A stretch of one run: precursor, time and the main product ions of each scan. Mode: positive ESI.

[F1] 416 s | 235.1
over 50%: 235.1 | 20 to 50%: 135.1, 190.0 | 5 to 20%: 127.5, 145.1, 210.1

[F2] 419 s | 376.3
over 50%: 376.3 | 5 to 20%: 82.2, 101.6, 151.1, 226.9, 235.2, 239.2, 258.5, 283.9, 308.0, 320.2, 334.7, 356.3, 374.2, 374.7 | up to 5%: 94.7, 134.2, 134.2, 135.1, 145.9, 231.5, 262.1, 293.2, 296.7, 317.2, 330.2, 344.6, 373.9, 374.3, 374.3, 376.3, 376.5, 376.7

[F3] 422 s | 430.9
over 50%: 227.0, 431.3 | 20 to 50%: 108.5, 142.9, 158.6, 193.1, 203.1, 216.9, 221.2, 228.0, 228.2, 235.1, 322.2, 393.2 | 5 to 20%: 155.0, 159.0, 251.8, 327.1, 352.9, 370.2, 388.8, 389.6, 393.0, 428.4, 431.2

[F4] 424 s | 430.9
over 50%: 227.0 | 20 to 50%: 162.1, 322.2, 362.9, 372.5, 429.2, 429.3, 429.3, 431.1, 431.3 | 5 to 20%: 159.0, 209.2, 224.1, 229.0, 230.2, 298.3, 362.9, 365.7, 397.2, 410.3, 418.2, 425.2, 428.4, 428.7, 429.0, 430.6 | up to 5%: 383.9

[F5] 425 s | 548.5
over 50%: 219.2, 548.5 | 20 to 50%: 288.9, 345.9, 465.2, 480.8, 519.5, 544.8, 548.3

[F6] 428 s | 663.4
over 50%: 286.9, 663.5 | 20 to 50%: 227.0, 327.5, 352.2, 362.9, 431.2, 434.7, 599.2, 606.9, 640.2, 657.1, 660.4, 663.3 | 5 to 20%: 246.7, 462.9, 553.9, 616.8, 663.8 | up to 5%: 185.0

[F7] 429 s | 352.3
over 50%: 137.1, 331.3, 335.3, 352.3 | 20 to 50%: 127.1, 200.9, 209.2, 223.2, 226.9, 262.0, 265.2, 313.3, 313.3, 317.3, 325.0, 332.3, 349.3, 350.2, 352.2 | 5 to 20%: 225.0, 352.4

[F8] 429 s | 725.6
over 50%: 375.3 | 20 to 50%: 80.8, 156.3, 330.4, 350.6, 372.3, 373.2, 374.3, 376.3, 377.2, 388.8, 390.3, 452.9, 527.0, 708.8, 721.8, 723.5 | 5 to 20%: 227.0, 367.3, 374.2, 374.9, 375.0, 376.0, 376.0, 379.2, 416.3, 430.1, 650.9, 721.9 | up to 5%: 550.0

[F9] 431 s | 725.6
over 50%: 374.3 | 20 to 50%: 375.3 | 5 to 20%: 118.6, 165.2, 183.2, 200.3, 227.0, 279.5, 284.7, 288.9, 309.8, 316.3, 318.3, 352.9, 369.8, 369.9, 374.5, 375.6, 377.3, 404.9, 425.7, 471.1, 521.9, 551.3, 572.2, 589.1, 708.7, 725.5 | up to 5%: 275.0, 329.9, 374.7, 377.1, 379.1

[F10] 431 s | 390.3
over 50%: 390.3 | 20 to 50%: 92.9, 365.2, 370.3, 388.3, 388.7, 388.7, 390.3 | 5 to 20%: 388.4 | up to 5%: 302.6

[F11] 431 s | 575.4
over 50%: 575.4 | 20 to 50%: 176.3, 184.9, 353.9, 371.2, 374.3, 430.9, 496.1, 540.9, 573.2, 575.3 | 5 to 20%: 285.2, 313.1, 393.9, 397.4, 402.2, 489.1, 543.5 | up to 5%: 193.3, 341.0

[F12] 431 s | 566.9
over 50%: 270.3, 294.9, 362.9 | 20 to 50%: 159.0, 193.1, 226.9, 271.3, 289.6, 375.1, 430.9, 437.2, 537.2, 564.5, 564.5, 564.5, 565.1, 565.3 | 5 to 20%: 227.7, 431.9 | up to 5%: 304.9

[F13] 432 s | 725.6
over 50%: 374.3, 375.3 | 20 to 50%: 722.5 | 5 to 20%: 91.0, 104.2, 152.9, 204.5, 252.3, 256.9, 270.0, 274.2, 337.1, 373.5, 374.4, 374.8, 375.1, 375.6, 377.6, 395.8, 401.8, 404.9, 450.8, 474.9, 498.9, 567.5, 595.2, 605.9, 608.9, 611.5, 721.5, 723.4, 723.5, 724.0, 725.4, 725.9, 725.9

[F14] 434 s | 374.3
over 50%: 374.3 | 5 to 20%: 128.1, 134.3, 137.9, 141.9, 205.0, 259.7, 261.1, 276.0, 307.6, 374.3 | up to 5%: 93.1, 120.6, 163.9, 168.4, 200.6, 224.1, 267.1, 374.4

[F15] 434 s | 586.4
over 50%: 270.3, 366.6, 563.5 | 20 to 50%: 83.0, 95.6, 159.0, 243.9, 245.9, 270.0, 271.2, 278.1, 374.3, 434.4, 446.9, 451.1, 468.4, 472.3, 512.8, 516.9, 565.5, 566.5, 567.5, 583.9, 586.5 | 5 to 20%: 117.8, 272.3, 399.9, 586.2

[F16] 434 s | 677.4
over 50%: 677.5 | 20 to 50%: 159.0, 317.9, 325.2, 347.1, 351.3, 383.9, 390.2, 424.9, 435.3, 540.9, 569.8, 614.9, 677.3 | 5 to 20%: 179.3, 252.9 | up to 5%: 383.7

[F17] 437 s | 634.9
over 50%: 190.7, 227.5, 252.9, 339.8, 362.9, 430.9, 498.9, 559.5 | 20 to 50%: 227.0, 227.9, 277.2, 279.1, 294.9, 341.2, 344.7, 366.1, 474.8, 474.9, 477.7, 499.1, 503.1, 575.6, 634.5 | 5 to 20%: 77.4, 90.3, 381.4, 476.2

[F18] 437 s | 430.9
over 50%: 227.0 | 20 to 50%: 157.0, 185.5, 224.9, 359.2, 409.3, 428.2, 429.3, 431.2 | 5 to 20%: 391.3

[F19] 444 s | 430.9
over 50%: 226.9 | 20 to 50%: 85.8, 121.0, 159.0, 264.0, 313.3, 409.3, 428.2, 428.2, 429.3, 429.3, 429.4 | 5 to 20%: 134.8, 216.7, 228.8, 300.2

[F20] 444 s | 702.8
over 50%: 430.9 | 20 to 50%: 159.0, 226.9, 230.9, 294.9, 337.2, 362.9, 362.9, 362.9, 374.3, 375.3, 376.2, 465.0, 497.8, 498.9, 516.3, 632.8, 634.9, 638.4, 671.9, 700.7, 702.6 | 5 to 20%: 372.2, 375.2, 396.2, 407.2, 408.3, 431.9, 498.8, 514.9, 566.9, 661.6, 700.5, 702.5, 702.8 | up to 5%: 170.2

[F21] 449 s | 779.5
over 50%: 91.0, 779.5 | 20 to 50%: 96.8, 220.9, 226.9, 236.1, 272.0, 312.1, 370.9, 377.3, 380.8, 509.9, 610.8, 619.4, 708.8, 714.3 | 5 to 20%: 710.0, 777.5 | up to 5%: 381.6

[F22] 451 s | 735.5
over 50%: 735.5 | 20 to 50%: 131.1, 227.0 | 5 to 20%: 159.0, 179.2, 190.2, 243.9, 334.1, 362.9, 379.2, 430.9, 437.2, 442.9, 597.3, 599.2, 600.2, 600.9, 610.8, 690.5, 691.5, 702.8, 710.1, 733.5 | up to 5%: 228.0, 260.4

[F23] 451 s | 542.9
over 50%: 80.2, 108.8, 216.3, 227.0, 263.1, 301.8, 362.9, 407.0, 433.2, 456.9, 463.2, 523.4, 539.4, 540.9, 542.6 | 20 to 50%: 140.1, 294.9, 404.9, 498.9, 524.5, 541.3 | 5 to 20%: 540.5

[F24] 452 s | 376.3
over 50%: 376.3 | 5 to 20%: 210.8, 235.8, 236.1, 263.1, 277.9, 280.4, 297.0, 299.9, 306.2, 306.9, 309.1, 311.9, 315.5, 322.9, 338.1, 361.7, 367.8, 374.4, 376.3 | up to 5%: 249.1, 258.2, 323.0, 333.2, 348.7, 374.2, 374.3

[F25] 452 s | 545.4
over 50%: 545.4 | 20 to 50%: 91.0, 135.0, 194.4, 234.0, 235.1, 285.5, 407.0, 408.8, 467.6, 482.1, 484.2, 524.4, 526.8, 542.3 | 5 to 20%: 139.0, 346.9, 437.7, 460.9

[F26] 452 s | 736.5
over 50%: 159.0, 243.9, 264.2, 376.3, 430.9, 506.2, 567.9, 702.9, 736.5, 736.7 | 20 to 50%: 227.9, 298.9, 316.2, 398.4, 573.1

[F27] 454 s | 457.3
over 50%: 457.4 | 20 to 50%: 273.2, 387.2, 397.1, 414.3, 433.3, 444.3, 444.9, 455.2, 457.3 | 5 to 20%: 269.9, 272.9, 275.1, 275.3, 276.8, 323.2, 376.3, 397.2, 457.7

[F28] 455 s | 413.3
over 50%: 413.3 | 5 to 20%: 226.9, 300.9, 301.2, 343.5, 346.3, 369.8, 413.4 | up to 5%: 328.0, 413.7

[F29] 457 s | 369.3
over 50%: 369.3 | 20 to 50%: 114.1, 119.1, 200.2, 213.0, 283.8, 352.3, 369.5 | 5 to 20%: 185.5, 218.0, 244.5, 365.2, 367.0, 369.5 | up to 5%: 208.0, 358.4

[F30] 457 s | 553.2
over 50%: 550.6, 553.3 | 20 to 50%: 108.1, 159.2, 199.1, 213.0, 226.9, 320.9, 374.3, 398.2, 420.9, 514.2, 518.3, 533.9, 536.9, 550.3, 551.4 | 5 to 20%: 139.7, 232.3, 529.9, 535.5 | up to 5%: 191.9

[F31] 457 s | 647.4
over 50%: 594.2, 647.4 | 20 to 50%: 175.0, 288.9, 425.3, 426.3, 433.0, 442.9, 443.9, 465.8, 511.9, 554.3, 602.8, 645.7, 647.4 | 5 to 20%: 441.9 | up to 5%: 165.7

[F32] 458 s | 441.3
over 50%: 441.3 | 5 to 20%: 109.5, 114.7, 162.4, 304.0, 306.9, 312.2, 333.0, 350.2, 373.4, 381.3, 430.1, 438.5, 438.8, 441.4 | up to 5%: 397.0, 434.2

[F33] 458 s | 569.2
over 50%: 227.0, 362.9 | 20 to 50%: 137.5, 251.0, 291.2, 294.9, 314.1, 430.9, 431.0, 436.9, 458.4, 530.1, 567.3, 569.2 | 5 to 20%: 101.4, 251.0, 380.2, 534.3, 535.5, 565.2 | up to 5%: 243.9

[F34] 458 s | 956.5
over 50%: 226.9, 425.3 | 20 to 50%: 159.0, 230.9, 247.1, 277.2, 300.9, 318.0, 329.9, 379.9, 426.3, 428.3, 431.9, 446.9, 496.9, 553.3, 634.9, 767.1, 774.8, 855.8, 865.9, 907.8, 937.3, 953.6, 954.6 | 5 to 20%: 301.0, 320.9, 426.8, 433.5, 450.2, 862.8, 906.3, 937.7

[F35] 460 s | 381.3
over 50%: 381.3, 381.3 | 20 to 50%: 276.9, 381.2, 381.2 | 5 to 20%: 84.7, 93.3, 99.0, 148.1, 215.1, 242.9, 244.1, 267.0, 316.0, 321.2, 323.3, 332.8, 365.8, 371.1, 379.2 | up to 5%: 308.3

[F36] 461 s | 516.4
over 50%: 516.4 | 20 to 50%: 155.6, 242.9, 244.9, 268.9, 275.2, 315.0, 320.9, 362.9, 381.3, 403.2, 417.9, 446.7, 458.5, 476.3, 512.4, 514.5, 516.3 | 5 to 20%: 183.5, 217.0, 382.2, 382.3, 404.5, 481.2, 516.0

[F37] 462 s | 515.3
over 50%: 515.4 | 20 to 50%: 108.0, 129.0, 227.0, 242.9, 362.9, 445.3, 469.4, 495.1, 500.9, 515.3, 515.3, 515.4 | 5 to 20%: 98.9, 100.2, 481.2, 515.0 | up to 5%: 340.6

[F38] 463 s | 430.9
over 50%: 227.0 | 20 to 50%: 429.3 | 5 to 20%: 91.0, 131.8, 144.1, 148.0, 155.1, 159.0, 189.6, 211.5, 226.9, 226.9, 228.0, 294.9, 295.1, 318.2, 320.2, 362.9, 365.2, 390.3, 428.2, 428.2, 429.3, 431.3 | up to 5%: 83.9, 187.6, 303.4, 303.7, 388.3

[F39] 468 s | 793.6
over 50%: 408.3, 793.5 | 20 to 50%: 159.0, 164.1, 192.1, 203.9, 206.2, 236.2, 266.2, 267.2, 363.3, 406.3, 407.5, 408.9, 409.3, 747.5 | 5 to 20%: 103.2, 146.7, 185.9, 221.2, 250.2, 294.2, 320.9, 337.2, 385.1, 395.3, 402.8, 406.9, 407.3, 407.6, 419.0, 427.2, 576.4, 752.7, 779.7, 782.7

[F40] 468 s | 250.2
over 50%: 250.2 | 20 to 50%: 104.1, 136.0, 235.2, 242.9

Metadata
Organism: Homo sapiens
Instrument: maXis
Preparation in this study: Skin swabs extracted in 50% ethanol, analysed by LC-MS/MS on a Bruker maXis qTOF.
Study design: Skin swab samples were collected from 17 facial spots of one volunteer every day for 10 days to map the skin surface chemistry over time. Beauty products used by the subject were also analysed to relate skin molecules to product exposure.
Time: day 1
Material: facial skin swab
Study: 3D molecular analysis of skin surface Time Course -man-Face. MS/MS Data
MassIVE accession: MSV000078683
